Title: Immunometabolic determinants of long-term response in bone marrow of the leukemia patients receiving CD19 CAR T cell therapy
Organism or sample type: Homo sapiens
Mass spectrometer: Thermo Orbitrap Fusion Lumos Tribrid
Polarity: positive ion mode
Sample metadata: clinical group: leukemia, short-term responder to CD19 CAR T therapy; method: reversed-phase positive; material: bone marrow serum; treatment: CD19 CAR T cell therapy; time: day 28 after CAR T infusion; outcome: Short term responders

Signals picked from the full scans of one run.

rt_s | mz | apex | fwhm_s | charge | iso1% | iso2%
58 | 788.9479 | 6.9e5 | 5 | - | - | -
58 | 881.8786 | 6.6e5 | 5 | - | - | -
58 | 791.8445 | 6.1e5 | 5 | - | - | -
58 | 1292.4201 | 5.8e5 | 4 | - | - | -
59 | 711.3522 | 4.0e6 | 4 | 2 | 72 | -
59 | 1186.7602 | 3.2e6 | 3 | 1 | 25 | -
59 | 997.4746 | 2.9e6 | 3 | - | - | -
59 | 567.3905 | 2.9e6 | 4 | - | - | -
59 | 1093.4492 | 2.6e6 | 3 | - | - | -
59 | 177.0611 | 2.4e6 | 7 | - | - | -
59 | 1382.7354 | 2.4e6 | 3 | - | - | -
59 | 1065.7964 | 2.3e6 | 5 | - | - | -
59 | 1020.4722 | 2.1e6 | 3 | - | - | -
59 | 327.0517 | 2.0e6 | 7 | - | - | -
59 | 531.0139 | 2.0e6 | 6 | - | - | -
59 | 980.1375 | 2.0e6 | 3 | - | - | -
59 | 1138.7745 | 2.0e6 | 3 | - | - | -
59 | 116.0706 | 1.9e6 | 7 | - | - | -
59 | 1281.2570 | 1.9e6 | 3 | - | - | -
59 | 1030.7877 | 1.8e6 | 2 | - | - | -
59 | 133.0971 | 1.7e6 | 8 | - | - | -
59 | 980.4726 | 1.4e6 | 2 | - | - | -
59 | 934.8127 | 1.4e6 | 3 | - | - | -
59 | 1116.4468 | 1.3e6 | 3 | - | - | -
59 | 1322.7355 | 1.3e6 | 3 | - | - | -
59 | 1221.2569 | 1.3e6 | 4 | - | - | -
59 | 1289.2436 | 1.2e6 | 3 | - | - | -
59 | 463.0267 | 1.2e6 | 6 | - | - | -
59 | 870.9503 | 1.2e6 | 4 | - | - | -
59 | 195.0992 | 1.2e6 | 8 | - | - | -
59 | 516.9980 | 1.1e6 | 6 | - | - | -
59 | 1255.2526 | 1.1e6 | 3 | - | - | -
59 | 1349.2437 | 1.1e6 | 3 | - | - | -
59 | 711.9124 | 1.1e6 | 5 | - | - | -
59 | 1048.7912 | 1.0e6 | 4 | - | - | -
59 | 1424.7187 | 1.0e6 | 3 | - | - | -
59 | 1189.4224 | 8.9e5 | 3 | - | - | -
59 | 472.9019 | 8.6e5 | 6 | - | - | -
59 | 1139.4423 | 8.5e5 | 3 | - | - | -
59 | 935.1454 | 8.4e5 | 3 | - | - | -
